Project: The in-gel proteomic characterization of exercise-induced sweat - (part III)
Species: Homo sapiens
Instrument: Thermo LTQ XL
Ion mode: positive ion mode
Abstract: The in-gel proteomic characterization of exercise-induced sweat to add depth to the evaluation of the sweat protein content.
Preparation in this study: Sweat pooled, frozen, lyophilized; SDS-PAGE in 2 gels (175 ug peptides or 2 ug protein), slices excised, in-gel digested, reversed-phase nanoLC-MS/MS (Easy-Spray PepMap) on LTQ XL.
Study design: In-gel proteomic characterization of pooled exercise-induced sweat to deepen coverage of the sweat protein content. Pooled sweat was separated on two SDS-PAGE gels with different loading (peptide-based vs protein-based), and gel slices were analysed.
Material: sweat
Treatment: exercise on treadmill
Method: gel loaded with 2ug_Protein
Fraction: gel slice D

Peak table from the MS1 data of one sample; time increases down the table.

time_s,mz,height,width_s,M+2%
1781,663.110,2.4e4,40,-
1781,758.381,2.4e4,32,-
1781,906.906,9.9e3,64,-
1781,633.909,8.0e3,120,-
1788,1254.575,4.0e4,40,-
1788,933.538,3.9e4,48,-
1788,444.244,3.4e4,32,-
1788,426.234,2.9e4,40,-
1788,502.265,2.3e4,48,-
1788,373.207,2.3e4,40,-
1788,431.228,2.2e4,32,-
1788,1518.667,2.2e4,32,-
1788,832.362,2.0e4,40,-
1788,1664.217,1.8e4,24,-
1788,834.420,1.8e4,184,-
1788,828.930,1.8e4,32,-
1788,432.255,1.7e4,128,-
1788,704.089,1.2e4,56,-
1788,619.324,1.1e4,207,-
1788,930.474,9.7e3,88,-
1788,528.191,9.4e3,40,-
1788,471.074,7.9e3,159,-
1788,361.244,7.8e3,88,-
1788,485.050,5.5e3,40,-
1788,570.274,4.9e3,72,-
1796,1174.050,2.0e4,32,-
1796,835.090,1.7e4,24,-
1796,1656.853,1.5e4,32,-
1796,672.847,1.2e4,88,-
1796,682.107,1.1e4,128,-
1796,1092.526,9.9e3,48,-
1796,624.313,9.2e3,63,-
1796,597.017,7.4e3,80,-
1796,518.256,5.7e3,48,-
1804,794.382,3.5e4,32,-
1804,859.390,3.4e4,24,-
1804,573.262,3.3e4,32,-
1804,723.344,3.0e4,32,-
1804,537.265,2.3e4,24,-
1804,387.151,9.3e3,56,-
1804,672.328,8.4e3,48,-
1804,682.388,6.9e3,79,-
1804,372.223,5.6e3,87,-
1804,514.297,5.3e3,166,-
1812,705.348,1.8e4,32,-
1812,761.376,1.6e4,40,-
1812,571.783,1.1e4,72,-
1812,605.269,6.0e3,87,-
1820,558.655,9.2e3,128,-
1820,887.494,7.0e3,80,-
1828,522.438,1.1e4,40,-
1828,465.248,1.1e4,136,-
1828,772.064,9.2e3,96,-
1828,666.110,7.1e3,64,-
1828,705.071,5.5e3,87,-
1836,657.315,2.3e4,32,-
1836,697.869,1.8e4,104,-
1836,522.237,1.2e4,48,-
1836,603.804,6.1e3,103,-
1844,481.761,2.3e4,113,-
1844,668.053,9.9e3,32,-
1844,889.432,6.5e3,142,-
1852,482.012,2.8e4,113,-
1852,699.843,1.3e4,56,-
1852,739.034,1.2e4,33,-
1852,550.645,8.7e3,48,-
1852,618.343,7.2e3,72,-
1860,639.673,2.7e4,25,-
1860,422.761,9.9e3,72,-
1868,561.459,4.1e4,128,-
1868,701.571,3.4e4,137,-
1868,561.057,2.9e4,65,-
1868,647.960,2.2e4,49,-
1868,648.627,2.0e4,80,-
1868,561.658,1.8e4,81,-
1868,725.429,1.7e4,184,-
1868,561.858,1.2e4,73,-
1868,558.254,1.2e4,144,-
1868,789.138,1.1e4,41,-
1868,465.582,9.9e3,64,-
1868,668.529,9.6e3,49,-
1868,692.831,6.7e3,88,-
1877,829.513,2.4e4,49,-
1877,716.428,2.3e4,48,-
1877,508.309,2.1e4,80,-
1877,697.317,1.7e4,56,-
1885,672.134,2.7e4,73,-
1885,843.664,1.7e4,89,-
1885,453.578,1.4e4,65,-
1885,796.749,1.2e4,96,-
1885,440.731,8.0e3,184,-
1893,671.333,3.4e4,120,-
1893,473.291,3.1e4,215,-
1893,675.133,2.5e4,136,-
1893,547.766,2.4e4,97,-
1893,562.667,2.4e4,56,-
1893,572.359,2.2e4,208,-
1893,697.370,1.9e4,88,-
1893,674.408,1.3e4,160,-
1893,617.842,1.3e4,160,-
